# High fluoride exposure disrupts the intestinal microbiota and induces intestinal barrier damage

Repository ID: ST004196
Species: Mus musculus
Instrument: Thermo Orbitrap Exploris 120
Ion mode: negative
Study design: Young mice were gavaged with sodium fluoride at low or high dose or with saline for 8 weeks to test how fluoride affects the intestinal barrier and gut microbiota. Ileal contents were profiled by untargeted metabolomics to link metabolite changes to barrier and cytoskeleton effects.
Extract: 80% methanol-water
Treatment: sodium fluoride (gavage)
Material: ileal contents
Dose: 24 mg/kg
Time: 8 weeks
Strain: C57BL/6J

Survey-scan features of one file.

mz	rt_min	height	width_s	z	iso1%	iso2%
173.926	5.94	5.7e5	10	-	-	-
469.295	5.95	7.0e5	3	1	33	-
554.344	5.95	5.5e5	4	-	-	-
579.389	5.96	3.0e6	4	1	34	7
583.457	5.96	8.0e5	3	1	44	-
366.264	5.96	5.8e5	2	1	24	-
101.934	5.96	4.2e6	2	-	-	-
399.253	5.96	1.6e6	3	1	26	-
319.227	5.96	6.4e5	2	1	18	-
450.268	5.97	1.9e6	3	1	43	-
473.326	5.97	1.2e6	2	1	31	-
639.447	5.97	7.3e5	9	1	45	-
567.332	5.98	5.6e5	2	1	38	-
201.802	5.98	1.7e6	26	-	-	-
369.275	5.99	1.2e6	3	1	24	-
442.295	5.99	8.7e5	4	1	26	-
193.815	5.99	8.6e5	20	-	-	-
98.939	6.00	2.4e6	1	-	-	-
577.374	6.00	2.3e6	3	1	40	-
518.142	6.01	1.8e6	6	1	30	93
441.300	6.01	7.2e5	2	-	-	-
522.136	6.01	5.5e5	6	1	34	-
347.258	6.02	1.2e6	2	1	24	-
532.203	6.02	2.8e6	2	1	36	10
116.921	6.02	1.2e6	1	-	-	-
557.151	6.02	7.7e5	4	1	43	19
190.928	6.02	6.0e5	26	-	-	-
621.364	6.02	6.0e5	2	1	47	-
313.238	6.02	5.2e5	5	1	21	-
457.225	6.03	2.7e6	4	1	36	8
395.152	6.03	2.1e6	3	1	25	-
505.300	6.03	5.2e5	3	1	24	-
507.316	6.04	8.0e5	3	1	27	-
537.327	6.05	7.1e5	3	1	28	-
323.258	6.05	1.2e6	2	1	22	-
100.937	6.05	6.3e5	8	-	-	-
457.331	6.06	1.9e6	2	1	33	6
342.264	6.07	2.6e6	3	1	18	-
323.171	6.07	1.3e6	2	1	17	9
98.939	6.07	2.8e6	3	-	-	-
